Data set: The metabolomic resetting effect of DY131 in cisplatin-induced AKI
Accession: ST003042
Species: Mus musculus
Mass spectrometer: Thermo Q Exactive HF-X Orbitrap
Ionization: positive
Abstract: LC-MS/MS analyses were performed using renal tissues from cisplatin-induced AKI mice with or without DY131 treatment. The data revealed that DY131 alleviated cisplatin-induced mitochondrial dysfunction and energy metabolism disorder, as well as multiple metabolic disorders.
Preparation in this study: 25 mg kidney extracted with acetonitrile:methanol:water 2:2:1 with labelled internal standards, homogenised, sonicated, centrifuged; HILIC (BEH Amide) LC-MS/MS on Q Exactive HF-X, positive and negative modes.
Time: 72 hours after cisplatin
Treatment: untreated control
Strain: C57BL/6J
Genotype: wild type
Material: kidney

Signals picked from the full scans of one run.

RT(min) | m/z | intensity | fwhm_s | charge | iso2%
0.43 | 323.1 | 6.8e5 | 4 | 1 | -
0.43 | 243.1 | 4.2e5 | 5 | 1 | -
0.43 | 255.1 | 3.8e5 | 4 | - | -
0.43 | 369.3 | 3.6e5 | 4 | - | -
0.48 | 134.1 | 2.4e6 | 4 | 1 | -
0.51 | 663.4 | 4.5e6 | 3 | 1 | 11
0.51 | 812.7 | 1.7e6 | 3 | 1 | -
0.51 | 795.6 | 1.2e6 | 3 | 1 | -
0.51 | 680.5 | 9.2e5 | 3 | - | -
0.51 | 536.2 | 5.0e5 | 3 | 1 | -
0.51 | 610.2 | 4.2e5 | 3 | - | -
0.53 | 730.5 | 2.1e6 | 4 | 1 | 29
0.53 | 385.3 | 1.3e6 | 4 | - | -
0.53 | 682.5 | 1.3e6 | 4 | 1 | -
0.53 | 658.5 | 1.2e6 | 4 | 1 | -
0.53 | 197.1 | 1.1e6 | 5 | 1 | -
0.53 | 337.3 | 9.4e5 | 4 | - | -
0.53 | 313.3 | 8.6e5 | 5 | 1 | -
0.53 | 706.5 | 7.8e5 | 4 | 1 | -
0.53 | 684.6 | 6.9e5 | 4 | - | -
0.53 | 433.3 | 6.3e5 | 3 | 1 | -
0.54 | 429.4 | 1.9e6 | 4 | - | -
0.54 | 446.4 | 1.5e6 | 4 | 1 | -
0.54 | 430.4 | 1.2e6 | 4 | 1 | -
0.54 | 408.3 | 9.7e5 | 3 | 1 | -
0.56 | 369.3 | 6.8e6 | 4 | 1 | -
0.56 | 338.3 | 2.2e6 | 3 | - | -
0.56 | 646.6 | 1.5e6 | 3 | 1 | -
0.56 | 628.6 | 1.2e6 | 3 | 1 | -
0.56 | 648.6 | 6.5e5 | 3 | 1 | -
0.57 | 518.5 | 1.5e7 | 3 | 1 | 27
0.57 | 536.5 | 8.6e6 | 3 | 1 | 29
0.57 | 282.3 | 2.1e6 | 3 | 1 | 10
0.57 | 262.3 | 1.5e6 | 3 | 1 | -
0.57 | 630.6 | 6.4e5 | 4 | 1 | -
0.57 | 264.3 | 4.6e5 | 4 | 1 | -
0.59 | 144.1 | 2.0e7 | 5 | 1 | -
0.59 | 280.3 | 1.4e6 | 4 | 1 | -
0.59 | 225.1 | 5.3e5 | 5 | 1 | -
0.59 | 256.3 | 5.0e5 | 3 | 1 | -
0.59 | 130.1 | 4.9e5 | 4 | 1 | -
0.59 | 372.3 | 4.2e5 | 5 | - | -
0.59 | 299.3 | 4.1e5 | 3 | - | -
0.59 | 352.3 | 3.9e5 | 4 | - | -
0.59 | 172.1 | 3.6e5 | 4 | - | -
0.60 | 386.3 | 5.7e6 | 3 | 1 | -
0.60 | 279.2 | 4.6e5 | 5 | - | -
0.60 | 297.3 | 4.5e5 | 3 | - | -
0.60 | 118.1 | 4.0e5 | 9 | - | -
0.60 | 127.1 | 3.6e5 | 3 | - | -
0.62 | 146.1 | 9.0e6 | 4 | 1 | -
0.62 | 337.3 | 4.9e6 | 4 | - | -
0.62 | 132.1 | 1.8e6 | 3 | - | -
0.62 | 120.1 | 1.7e6 | 4 | - | -
0.62 | 361.3 | 1.2e6 | 3 | - | -
0.62 | 86.1 | 1.1e6 | 4 | - | -
0.62 | 603.5 | 1.1e6 | 4 | - | -
0.62 | 228.2 | 1.0e6 | 3 | - | -
0.62 | 155.1 | 6.2e5 | 4 | - | -
0.62 | 112.1 | 5.9e5 | 3 | - | -
0.63 | 288.3 | 3.3e6 | 4 | - | -
0.63 | 344.3 | 2.9e6 | 4 | - | -
0.63 | 814.6 | 2.2e6 | 4 | - | -
0.63 | 102.1 | 1.1e6 | 4 | - | -
0.63 | 856.6 | 7.0e5 | 5 | - | -
0.63 | 169.1 | 4.2e5 | 6 | - | -
0.63 | 203.1 | 4.0e5 | 4 | - | -
0.65 | 792.6 | 8.0e7 | 4 | 1 | 14
0.65 | 818.6 | 1.6e7 | 4 | 1 | 21
0.65 | 834.6 | 1.4e7 | 4 | 1 | 30
0.65 | 816.6 | 8.5e6 | 4 | 1 | -
0.65 | 832.6 | 6.5e6 | 4 | 1 | -
0.65 | 830.6 | 5.7e6 | 4 | 1 | -
0.65 | 774.5 | 1.7e6 | 6 | 1 | -
0.65 | 778.6 | 1.7e6 | 5 | - | -
0.65 | 184.1 | 9.2e5 | 8 | - | -
0.65 | 772.5 | 7.4e5 | 6 | 1 | -
0.65 | 858.6 | 4.0e5 | 5 | - | -
0.66 | 806.6 | 1.0e8 | 6 | 1 | 25
0.66 | 782.6 | 3.3e7 | 7 | 1 | 24
0.66 | 810.6 | 1.5e7 | 6 | 1 | -
0.66 | 764.6 | 3.5e6 | 5 | 1 | -
0.66 | 768.6 | 2.8e6 | 6 | 1 | -
0.66 | 766.6 | 2.7e6 | 7 | 1 | -
0.66 | 780.5 | 2.6e6 | 8 | 1 | -
0.66 | 804.5 | 2.5e6 | 4 | - | -
0.66 | 748.5 | 1.4e6 | 9 | 1 | -
0.66 | 750.5 | 7.5e5 | 7 | 1 | -
0.68 | 786.6 | 4.4e6 | 10 | - | -
0.68 | 788.6 | 8.9e5 | 11 | - | -
0.78 | 337.3 | 4.0e5 | 4 | - | -
0.80 | 122.1 | 1.1e6 | 13 | - | -
0.81 | 128.1 | 4.1e6 | 5 | 1 | -
0.81 | 104.1 | 3.0e6 | 4 | - | -
0.83 | 173.1 | 4.5e5 | 5 | - | -
0.84 | 134.1 | 1.2e6 | 5 | - | -
0.86 | 144.1 | 4.7e5 | 6 | - | -
0.87 | 90.1 | 2.1e6 | 5 | - | -
0.87 | 175.1 | 7.5e5 | 5 | - | -
0.93 | 125.1 | 1.5e6 | 13 | - | -
0.93 | 126.1 | 3.7e5 | 21 | - | -
0.95 | 108.1 | 4.8e6 | 12 | 1 | -
0.96 | 316.3 | 6.7e5 | 4 | 1 | -
0.99 | 288.3 | 2.9e6 | 4 | 1 | -
1.01 | 134.1 | 7.1e6 | 5 | - | -
1.01 | 164.1 | 3.4e6 | 5 | 1 | -
1.01 | 119.1 | 2.0e6 | 4 | - | -
1.01 | 122.7 | 1.4e6 | 4 | - | -
1.01 | 123.4 | 1.4e6 | 4 | - | -
1.01 | 274.3 | 8.6e5 | 4 | - | -
1.01 | 733.6 | 6.6e5 | 12 | - | -
1.01 | 96.0 | 6.1e5 | 4 | - | -
1.01 | 746.6 | 5.6e5 | 16 | 1 | -
1.02 | 123.1 | 5.7e8 | 4 | 1 | -
1.02 | 80.0 | 1.2e6 | 4 | - | -
1.02 | 814.6 | 1.2e6 | 9 | - | -
1.02 | 854.6 | 9.7e5 | 11 | 1 | -
1.02 | 246.2 | 6.7e5 | 11 | - | -
1.02 | 744.6 | 5.4e5 | 14 | 1 | -
1.02 | 127.1 | 5.4e5 | 4 | - | -
1.04 | 816.6 | 3.4e6 | 13 | 1 | -
1.04 | 120.1 | 1.6e6 | 4 | - | -
1.04 | 577.5 | 1.6e6 | 5 | 1 | -
1.04 | 749.5 | 6.9e5 | 36 | - | -
1.05 | 758.6 | 1.4e7 | 17 | 1 | -
1.05 | 818.6 | 7.5e6 | 10 | 1 | 22
1.05 | 760.6 | 7.3e6 | 18 | 1 | -
1.05 | 732.6 | 1.3e6 | 14 | - | -
1.07 | 792.6 | 3.8e7 | 35 | 1 | 15
1.07 | 834.6 | 7.2e6 | 16 | 1 | 27
1.07 | 734.6 | 4.4e6 | 16 | 1 | -
1.07 | 832.6 | 3.9e6 | 14 | 1 | -
1.07 | 830.6 | 3.1e6 | 15 | 1 | -
1.07 | 790.6 | 2.4e6 | 17 | 1 | -
1.07 | 130.1 | 2.3e6 | 4 | - | -
1.07 | 774.5 | 1.6e6 | 35 | 1 | -
1.07 | 772.5 | 8.2e5 | 10 | - | -
1.07 | 344.3 | 6.4e5 | 8 | - | -
1.07 | 750.5 | 5.7e5 | 59 | - | -
1.10 | 114.1 | 3.8e6 | 15 | - | -
1.11 | 778.6 | 7.6e5 | 12 | - | -
1.11 | 776.6 | 4.9e5 | 37 | - | -
1.16 | 86.1 | 7.8e5 | 4 | - | -
1.16 | 144.1 | 4.9e5 | 5 | - | -
1.16 | 779.6 | 3.7e5 | 10 | - | -
1.23 | 804.5 | 9.9e5 | 21 | 1 | -
1.26 | 112.1 | 3.6e5 | 38 | - | -
1.34 | 111.1 | 6.2e6 | 40 | - | -
1.34 | 145.0 | 1.1e6 | 12 | - | -
1.34 | 795.6 | 8.2e5 | 12 | - | -
1.35 | 780.5 | 1.5e6 | 72 | - | -
1.35 | 812.6 | 1.1e6 | 32 | - | -
1.35 | 147.1 | 9.9e5 | 6 | - | -
1.35 | 724.5 | 8.8e5 | 68 | 1 | -
1.35 | 110.1 | 5.0e5 | 38 | - | -
1.37 | 101.1 | 4.9e5 | 46 | - | -
1.38 | 282.3 | 1.6e6 | 4 | 1 | -
1.40 | 300.3 | 1.3e6 | 4 | 1 | -
1.40 | 177.1 | 3.8e5 | 7 | - | -
1.41 | 153.1 | 2.1e6 | 7 | 1 | -
1.44 | 280.3 | 8.9e5 | 5 | - | -
1.49 | 161.1 | 7.5e5 | 8 | - | -
1.50 | 144.1 | 4.3e5 | 8 | - | -
1.53 | 250.1 | 3.0e6 | 8 | 1 | -
1.53 | 791.6 | 5.5e5 | 8 | - | -
1.55 | 298.1 | 4.2e6 | 10 | 1 | -
1.56 | 778.6 | 6.1e5 | 42 | - | -
1.56 | 756.6 | 5.7e5 | 22 | - | -
1.58 | 136.1 | 1.3e6 | 12 | 1 | -
1.64 | 126.1 | 3.6e5 | 91 | - | -
1.65 | 87.1 | 7.0e5 | 7 | - | -
1.68 | 114.1 | 5.1e5 | 49 | - | -
1.71 | 791.5 | 5.3e5 | 11 | - | -
1.73 | 246.1 | 4.1e5 | 8 | - | -
1.79 | 781.6 | 6.6e5 | 17 | - | -
1.83 | 84.1 | 3.8e5 | 24 | - | -
1.87 | 246.2 | 5.2e5 | 13 | 1 | -
1.88 | 812.6 | 8.3e5 | 7 | - | -
1.99 | 130.1 | 1.8e6 | 5 | 1 | -
2.06 | 762.6 | 9.0e5 | 8 | - | -
2.06 | 770.6 | 3.6e5 | 32 | - | -
2.08 | 812.6 | 6.7e5 | 17 | - | -
2.14 | 244.3 | 4.8e5 | 4 | - | -
2.20 | 762.6 | 9.8e5 | 5 | - | -
2.24 | 787.6 | 2.0e6 | 70 | 1 | 20
2.24 | 756.6 | 1.0e6 | 48 | - | -
2.26 | 758.6 | 1.8e7 | 44 | 1 | -
2.26 | 760.6 | 9.5e6 | 44 | 1 | -
2.26 | 740.5 | 2.1e6 | 44 | 1 | 23
2.26 | 746.6 | 6.6e5 | 39 | - | -
2.26 | 744.6 | 4.7e5 | 56 | 1 | -
2.38 | 732.6 | 2.1e6 | 32 | 1 | -
2.38 | 762.6 | 1.1e6 | 14 | 1 | -
2.46 | 734.6 | 1.0e7 | 26 | 1 | 11
2.47 | 87.1 | 6.4e5 | 36 | - | -
2.47 | 706.5 | 6.3e5 | 25 | 1 | 13
2.49 | 150.1 | 3.7e5 | 6 | - | -
2.50 | 83.1 | 3.6e5 | 88 | - | -
2.52 | 84.1 | 3.6e5 | 40 | - | -
2.53 | 101.1 | 4.7e5 | 88 | - | -
